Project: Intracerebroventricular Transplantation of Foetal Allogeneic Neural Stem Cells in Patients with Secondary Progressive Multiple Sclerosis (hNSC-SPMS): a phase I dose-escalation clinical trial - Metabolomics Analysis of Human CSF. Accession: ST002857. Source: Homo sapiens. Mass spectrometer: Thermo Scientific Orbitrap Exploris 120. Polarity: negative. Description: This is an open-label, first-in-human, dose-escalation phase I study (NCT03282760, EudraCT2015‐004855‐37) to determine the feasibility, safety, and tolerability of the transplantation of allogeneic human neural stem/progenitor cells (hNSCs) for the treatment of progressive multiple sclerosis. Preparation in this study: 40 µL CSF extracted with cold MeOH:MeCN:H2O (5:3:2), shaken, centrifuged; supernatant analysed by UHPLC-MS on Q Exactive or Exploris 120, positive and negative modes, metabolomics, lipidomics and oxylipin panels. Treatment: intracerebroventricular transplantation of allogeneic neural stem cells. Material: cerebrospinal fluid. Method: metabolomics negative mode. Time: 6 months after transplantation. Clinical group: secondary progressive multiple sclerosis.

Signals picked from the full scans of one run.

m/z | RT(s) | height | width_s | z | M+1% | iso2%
449.2945 | 133 | 8.6e5 | 6 | - | - | -
241.1809 | 133 | 7.7e5 | 1 | - | - | -
403.2885 | 133 | 7.4e5 | 5 | - | - | -
517.0462 | 133 | 6.2e5 | 1 | - | - | -
463.0589 | 133 | 5.0e5 | 1 | - | - | -
896.1546 | 133 | 3.9e5 | 7 | - | - | -
432.0319 | 133 | 3.6e5 | 1 | - | - | -
367.2222 | 133 | 3.6e5 | 6 | - | - | -
519.0431 | 133 | 3.1e5 | 1 | - | - | -
405.3042 | 133 | 3.0e5 | 7 | - | - | -
392.3173 | 133 | 2.7e5 | 4 | - | - | -
418.3444 | 133 | 2.6e5 | 4 | - | - | -
821.1162 | 133 | 2.6e5 | 6 | - | - | -
377.0036 | 133 | 2.4e5 | 1 | - | - | -
656.1600 | 133 | 2.4e5 | 5 | - | - | -
385.2598 | 133 | 1.9e5 | 2 | - | - | -
284.9744 | 133 | 1.9e5 | 2 | - | - | -
618.4815 | 133 | 1.6e5 | 3 | - | - | -
421.2990 | 133 | 1.6e5 | 6 | - | - | -
161.9137 | 133 | 1.4e5 | 3 | - | - | -
522.0828 | 133 | 9.0e4 | 4 | - | - | -
311.2228 | 134 | 8.9e5 | 2 | - | - | -
315.2542 | 134 | 4.0e5 | 1 | - | - | -
805.1045 | 134 | 2.5e5 | 5 | - | - | -
433.0121 | 134 | 1.9e5 | 2 | - | - | -
226.0072 | 134 | 1.5e5 | 2 | - | - | -
844.5635 | 134 | 1.4e5 | 4 | - | - | -
940.1624 | 134 | 1.1e5 | 2 | - | - | -
326.1878 | 134 | 1.1e5 | 2 | - | - | -
374.0440 | 134 | 1.3e6 | 1 | - | - | -
893.1561 | 134 | 1.2e6 | 7 | 1 | 74 | 59
225.0076 | 134 | 1.1e6 | 2 | - | - | -
375.0420 | 134 | 9.2e5 | 1 | - | - | -
240.0229 | 134 | 7.9e5 | 1 | - | - | -
405.2858 | 134 | 5.3e5 | 2 | 1 | 33 | -
391.2704 | 134 | 2.3e5 | 2 | - | - | -
381.2411 | 134 | 1.6e5 | 1 | - | - | -
331.0504 | 134 | 1.6e5 | 1 | - | - | -
579.3573 | 134 | 1.4e5 | 4 | - | - | -
876.5063 | 134 | 1.2e5 | 4 | - | - | -
159.9392 | 134 | 9.4e4 | 3 | - | - | -
658.1561 | 134 | 7.5e4 | 2 | - | - | -
354.2033 | 134 | 6.8e4 | 1 | - | - | -
389.0767 | 134 | 1.1e6 | 1 | - | - | -
563.3806 | 134 | 9.9e5 | 1 | - | - | -
259.1192 | 134 | 8.4e5 | 1 | - | - | -
435.0819 | 134 | 8.1e5 | 1 | - | - | -
114.9341 | 134 | 7.2e5 | 2 | - | - | -
427.0501 | 134 | 6.8e5 | 2 | 1 | 17 | 12
473.3850 | 134 | 5.9e5 | 6 | - | - | -
319.1403 | 134 | 4.3e5 | 1 | - | - | -
426.0526 | 134 | 3.7e5 | 1 | - | - | -
339.1789 | 134 | 3.7e5 | 1 | - | - | -
225.1496 | 134 | 3.7e5 | 2 | - | - | -
501.4162 | 134 | 3.2e5 | 3 | 1 | 31 | -
449.0978 | 134 | 2.5e5 | 1 | - | - | -
821.5659 | 134 | 1.7e5 | 4 | - | - | -
953.1221 | 134 | 1.6e5 | 5 | - | - | -
823.1147 | 134 | 1.5e5 | 4 | - | - | -
793.1678 | 134 | 1.2e5 | 3 | - | - | -
441.2630 | 134 | 1.2e5 | 2 | - | - | -
163.0401 | 134 | 1.1e5 | 4 | - | - | -
857.0926 | 134 | 9.1e4 | 2 | - | - | -
446.2420 | 134 | 8.5e4 | 2 | - | - | -
536.4060 | 134 | 8.0e4 | 2 | - | - | -
859.0902 | 134 | 8.0e4 | 2 | - | - | -
226.9869 | 134 | 8.7e5 | 1 | - | - | -
243.1967 | 134 | 6.3e5 | 1 | - | - | -
392.3094 | 134 | 6.2e5 | 7 | - | - | -
183.1390 | 134 | 6.0e5 | 1 | - | - | -
897.1529 | 134 | 2.5e5 | 4 | - | - | -
143.1078 | 134 | 1.0e5 | 3 | - | - | -
451.0230 | 135 | 4.2e5 | 3 | - | - | -
449.0609 | 135 | 3.7e5 | 2 | - | - | -
536.3808 | 135 | 2.3e5 | 6 | - | - | -
284.2675 | 135 | 2.2e5 | 1 | - | - | -
407.2655 | 135 | 8.1e5 | 14 | - | - | -
376.0237 | 135 | 4.3e5 | 3 | - | - | -
377.0216 | 135 | 3.9e5 | 2 | - | - | -
125.9002 | 135 | 1.9e5 | 4 | - | - | -
317.0550 | 135 | 1.3e6 | 1 | - | - | -
301.0411 | 135 | 1.1e6 | 1 | - | - | -
375.0422 | 135 | 8.9e5 | 1 | - | - | -
379.2160 | 135 | 8.6e5 | 1 | - | - | -
225.0619 | 135 | 6.4e5 | 2 | - | - | -
103.0401 | 135 | 5.2e5 | 2 | - | - | -
248.5817 | 135 | 3.1e5 | 2 | - | - | -
645.1305 | 135 | 2.6e5 | 2 | - | - | -
433.0665 | 135 | 1.1e6 | 1 | - | - | -
134.8647 | 135 | 9.2e5 | 18 | - | - | -
89.0244 | 135 | 8.7e5 | 17 | - | - | -
485.0203 | 135 | 5.2e5 | 2 | - | - | -
803.1060 | 135 | 5.0e5 | 6 | 1 | 71 | -
929.1328 | 135 | 4.8e5 | 6 | - | - | -
701.5939 | 135 | 3.4e5 | 3 | - | - | -
902.5223 | 135 | 3.2e5 | 3 | - | - | -
103.0037 | 135 | 2.9e5 | 2 | - | - | -
136.8631 | 135 | 2.9e5 | 3 | - | - | -
132.9003 | 135 | 2.7e5 | 1 | - | - | -
256.2363 | 135 | 2.6e5 | 9 | - | - | -
123.9021 | 136 | 5.6e5 | 18 | - | - | -
210.0122 | 136 | 5.2e5 | 1 | - | - | -
528.0703 | 136 | 5.1e5 | 2 | - | - | -
931.1308 | 136 | 4.7e5 | 4 | 1 | 78 | 44
66.0098 | 136 | 1.9e5 | 3 | - | - | -
253.1421 | 136 | 1.0e6 | 1 | - | - | -
134.8662 | 136 | 5.7e5 | 3 | - | - | -
253.2173 | 136 | 2.0e5 | 2 | - | - | -
563.2191 | 136 | 1.1e6 | 1 | - | - | -
302.9850 | 136 | 3.3e5 | 2 | - | - | -
454.2742 | 136 | 2.6e5 | 5 | - | - | -
333.1381 | 136 | 2.6e5 | 2 | - | - | -
426.1872 | 136 | 2.3e5 | 7 | - | - | -
820.6005 | 136 | 1.5e5 | 3 | - | - | -
284.2677 | 136 | 1.4e5 | 7 | - | - | -
393.0702 | 137 | 9.7e5 | 1 | - | - | -
453.0910 | 137 | 8.6e5 | 1 | - | - | -
226.9868 | 137 | 7.4e5 | 1 | - | - | -
507.0125 | 137 | 7.3e5 | 1 | - | - | -
471.0796 | 137 | 6.9e5 | 1 | - | - | -
479.1083 | 137 | 5.3e5 | 1 | - | - | -
509.0099 | 137 | 3.9e5 | 2 | - | - | -
503.0692 | 137 | 3.7e5 | 1 | - | - | -
377.2994 | 137 | 2.8e5 | 6 | - | - | -
477.0925 | 137 | 2.3e5 | 1 | - | - | -
806.1048 | 137 | 1.5e5 | 1 | - | - | -
242.0598 | 137 | 1.5e5 | 5 | - | - | -
378.2939 | 137 | 9.4e4 | 6 | - | - | -
523.0620 | 137 | 5.1e5 | 1 | 1 | 48 | -
388.1554 | 137 | 4.9e5 | 2 | - | - | -
505.0517 | 137 | 4.5e5 | 1 | - | - | -
930.1331 | 137 | 3.5e5 | 5 | - | - | -
166.9937 | 137 | 3.3e5 | 10 | - | - | -
311.0630 | 137 | 2.2e5 | 1 | - | - | -
417.2680 | 137 | 1.3e5 | 4 | - | - | -
817.1586 | 137 | 1.1e5 | 6 | - | - | -
419.0507 | 137 | 8.9e5 | 1 | - | - | -
595.1018 | 137 | 4.6e5 | 2 | 1 | 47 | -
242.0385 | 137 | 4.4e5 | 1 | - | - | -
167.0202 | 137 | 3.9e5 | 1 | - | - | -
282.9948 | 137 | 3.6e5 | 2 | - | - | -
393.1046 | 137 | 2.4e5 | 2 | - | - | -
255.1966 | 137 | 1.9e5 | 1 | - | - | -
955.1216 | 137 | 1.7e5 | 4 | - | - | -
279.1636 | 137 | 9.4e4 | 6 | - | - | -
443.1958 | 137 | 8.0e4 | 4 | - | - | -
463.0953 | 138 | 8.2e5 | 2 | 1 | 31 | 21
357.0139 | 138 | 7.3e5 | 2 | 1 | 26 | -
356.0842 | 138 | 5.8e5 | 1 | - | - | -
243.0357 | 138 | 2.8e5 | 2 | - | - | -
377.0932 | 138 | 2.3e5 | 1 | - | - | -
367.1253 | 138 | 2.2e5 | 1 | - | - | -
283.0495 | 138 | 2.1e5 | 2 | - | - | -
379.2162 | 138 | 2.1e5 | 1 | - | - | -
792.5760 | 138 | 1.7e5 | 6 | - | - | -
527.0911 | 138 | 1.3e5 | 1 | - | - | -
340.2033 | 138 | 1.3e5 | 7 | - | - | -
160.0377 | 138 | 1.1e5 | 6 | - | - | -
387.0972 | 138 | 1.1e6 | 1 | - | - | -
619.2833 | 138 | 5.1e5 | 1 | 1 | 50 | -
248.0800 | 138 | 4.2e5 | 10 | - | - | -
101.0244 | 138 | 2.9e5 | 6 | - | - | -
136.8629 | 138 | 2.7e5 | 1 | - | - | -
89.0421 | 138 | 2.1e5 | 1 | - | - | -
405.2859 | 138 | 1.8e5 | 2 | - | - | -
846.6190 | 138 | 1.8e5 | 5 | - | - | -
271.2278 | 138 | 6.5e5 | 3 | - | - | -
662.0559 | 138 | 4.3e5 | 1 | - | - | -
715.1259 | 138 | 4.0e5 | 3 | 1 | 44 | -
663.0564 | 138 | 3.0e5 | 1 | - | - | -
486.0201 | 138 | 2.7e5 | 2 | - | - | -
876.5063 | 138 | 2.1e5 | 6 | - | - | -
953.1220 | 138 | 2.1e5 | 4 | - | - | -
512.0388 | 138 | 1.9e5 | 4 | - | - | -
368.2179 | 138 | 1.7e5 | 3 | - | - | -
497.0927 | 138 | 1.6e5 | 2 | - | - | -
831.5946 | 138 | 1.6e5 | 3 | - | - | -
488.0171 | 138 | 1.6e5 | 2 | - | - | -
821.5661 | 138 | 1.4e5 | 5 | - | - | -
372.2939 | 138 | 1.1e5 | 5 | - | - | -
818.1587 | 138 | 9.0e4 | 2 | - | - | -
793.1673 | 138 | 8.7e4 | 3 | - | - | -
685.1696 | 138 | 7.5e4 | 3 | - | - | -
729.1415 | 138 | 1.0e6 | 2 | 1 | 69 | 44
595.1197 | 138 | 9.7e5 | 2 | 1 | 49 | 27
593.1223 | 138 | 7.4e5 | 3 | 1 | 43 | -
581.1041 | 138 | 2.8e5 | 2 | - | - | -
368.2655 | 138 | 2.5e5 | 7 | - | - | -
745.1180 | 138 | 2.3e5 | 2 | - | - | -
418.3442 | 138 | 1.8e5 | 7 | - | - | -
421.2990 | 138 | 1.2e5 | 4 | - | - | -
463.0591 | 139 | 1.1e6 | 2 | 1 | 31 | 18
269.2122 | 139 | 3.8e5 | 3 | - | - | -
413.0153 | 139 | 3.5e5 | 1 | - | - | -
391.0196 | 139 | 3.2e5 | 2 | - | - | -
367.1609 | 139 | 1.3e5 | 4 | - | - | -
655.0684 | 139 | 1.3e5 | 3 | - | - | -
579.0698 | 139 | 1.2e5 | 2 | - | - | -
733.1163 | 139 | 8.8e4 | 2 | - | - | -
376.0407 | 139 | 7.7e5 | 2 | - | - | -
